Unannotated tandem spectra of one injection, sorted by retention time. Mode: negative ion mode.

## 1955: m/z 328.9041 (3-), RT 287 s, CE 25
(146.9221 100),(192.9280 62),(575.7176 57),(575.8000 36),(282.8561 33),(90.9316 32),(123.0441 26),(111.4935 26),(649.0308 24),(115.6620 23)

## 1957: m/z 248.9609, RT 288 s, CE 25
(112.9844 100)

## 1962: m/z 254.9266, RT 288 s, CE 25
(186.9399 100),(78.9570 12)

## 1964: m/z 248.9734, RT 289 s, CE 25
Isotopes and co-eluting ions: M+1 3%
(248.9732 100),(112.9845 1)

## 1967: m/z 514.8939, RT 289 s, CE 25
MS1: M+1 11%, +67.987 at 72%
(174.9554 100),(242.9435 66),(97.4775 20),(81.6976 13),(145.7448 11)

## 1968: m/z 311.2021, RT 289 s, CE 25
(174.9555 100),(311.1989 65),(149.0964 8),(91.0083 8),(224.0368 6)

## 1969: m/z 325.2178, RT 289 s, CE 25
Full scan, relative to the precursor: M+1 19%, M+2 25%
(325.2166 100),(97.4807 19),(214.0643 11),(122.8169 11),(108.5584 11)

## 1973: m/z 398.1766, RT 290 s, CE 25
(372.1940 100),(97.4756 52),(342.5926 50)

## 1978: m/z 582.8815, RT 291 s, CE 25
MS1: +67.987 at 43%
(174.9554 100),(242.9416 64),(327.1110 43),(196.0519 42)

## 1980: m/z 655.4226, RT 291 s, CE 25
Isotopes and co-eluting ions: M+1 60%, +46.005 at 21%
(655.4167 100),(437.2568 37),(277.1818 28),(86.0849 23),(463.2276 22),(185.1466 22),(264.3140 22)

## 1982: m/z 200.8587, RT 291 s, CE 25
(200.8584 100),(139.1116 47),(99.9241 21),(183.1016 19),(75.0064 18),(139.0749 18),(156.8931 17),(158.8919 17),(97.0276 16),(157.0868 15)

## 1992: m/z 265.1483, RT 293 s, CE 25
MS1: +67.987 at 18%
(265.1477 100),(112.9220 10),(252.1882 10),(183.8289 10),(107.9465 9)

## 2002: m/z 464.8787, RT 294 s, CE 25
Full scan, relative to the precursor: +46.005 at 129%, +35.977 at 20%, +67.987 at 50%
(445.9913 100),(425.7907 88),(283.7835 85),(404.2522 80),(312.1749 80),(145.9061 79),(456.3132 79),(347.1459 79),(278.1033 79),(96.9360 77)

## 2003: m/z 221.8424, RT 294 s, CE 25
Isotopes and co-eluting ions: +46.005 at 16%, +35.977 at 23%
(221.8414 100),(80.9909 11),(137.8305 10)

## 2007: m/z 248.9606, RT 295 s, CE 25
(112.9844 100)

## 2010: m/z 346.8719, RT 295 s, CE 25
(248.9738 100),(97.4811 74),(97.4760 71),(341.9250 61),(127.1913 51),(151.5072 49),(117.1680 47),(134.3096 46),(111.4535 45),(221.6514 44)

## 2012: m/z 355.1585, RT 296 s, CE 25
(355.1567 100),(97.4765 73),(328.7307 40),(127.4740 35),(207.6335 33),(118.5906 33)

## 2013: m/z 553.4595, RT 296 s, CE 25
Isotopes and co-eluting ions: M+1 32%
(119.9182 100),(241.0502 83),(290.2751 81),(396.9584 66)

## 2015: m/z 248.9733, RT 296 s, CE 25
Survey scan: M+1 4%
(248.9732 100),(112.9844 1)

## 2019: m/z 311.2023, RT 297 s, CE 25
(174.9552 100),(311.1991 51),(146.9604 11),(79.9691 6),(279.3014 6)

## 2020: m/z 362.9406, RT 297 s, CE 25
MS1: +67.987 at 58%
(158.9777 100),(97.4789 52),(257.6424 25),(98.6198 25),(195.9379 23),(119.1775 21),(193.5064 19),(197.8577 19)

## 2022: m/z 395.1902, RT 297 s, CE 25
(190.9281 100),(146.9378 95),(395.1897 82),(116.9270 44),(262.7914 37),(191.9824 34),(161.8293 29),(106.9694 29),(210.1309 28)

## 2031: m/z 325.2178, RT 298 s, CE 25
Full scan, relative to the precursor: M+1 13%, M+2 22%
(325.2177 100),(166.2064 12),(75.7322 11),(189.2303 11),(97.4754 11),(250.6740 10),(248.6623 10),(93.6672 9)

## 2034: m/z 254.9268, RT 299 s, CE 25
(186.9404 100),(78.9569 16),(154.8878 11)

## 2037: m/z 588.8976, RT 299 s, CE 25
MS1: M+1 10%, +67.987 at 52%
(112.9844 100),(248.9613 53),(436.4465 32),(325.3044 31),(193.9545 24),(81.0061 23)

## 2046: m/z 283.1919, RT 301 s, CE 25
(283.1917 100),(158.9193 32),(190.9337 30),(87.9239 30),(161.0791 29),(281.0986 28)

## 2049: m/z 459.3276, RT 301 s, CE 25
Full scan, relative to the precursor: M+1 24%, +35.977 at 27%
(459.3269 100),(97.4799 8),(254.9240 8),(112.0290 8),(235.3470 8),(182.7348 7),(110.4293 7)

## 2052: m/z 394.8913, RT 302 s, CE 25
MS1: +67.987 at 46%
(190.9279 100),(146.9377 40),(87.0963 28)

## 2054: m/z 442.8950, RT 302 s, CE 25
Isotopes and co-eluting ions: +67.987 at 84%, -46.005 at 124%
(102.9550 100),(97.4802 46),(85.4893 41),(114.8210 36),(248.7660 32),(129.9853 31)

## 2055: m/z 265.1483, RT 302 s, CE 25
(265.1480 100),(219.8447 10),(190.9516 8),(111.1395 8)

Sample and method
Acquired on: Thermo Q Exactive Orbitrap
Preparation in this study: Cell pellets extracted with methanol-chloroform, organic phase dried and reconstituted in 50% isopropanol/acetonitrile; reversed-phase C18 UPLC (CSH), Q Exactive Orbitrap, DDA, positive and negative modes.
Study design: Targeted lipidomics of RCC4 clear cell renal carcinoma cells comparing STBD1 knockdown with control shRNA cells. The study asks how STBD1 affects lipid composition and lipid droplet metabolism. Runs were acquired in positive and negative ion mode, with pooled QC runs.
Method: negative ion mode
Run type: pooled QC
This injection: material: Renal cancer cells (RCC4); sample source: Renal cancer cells (RCC4) Factor Value[Ion
Title: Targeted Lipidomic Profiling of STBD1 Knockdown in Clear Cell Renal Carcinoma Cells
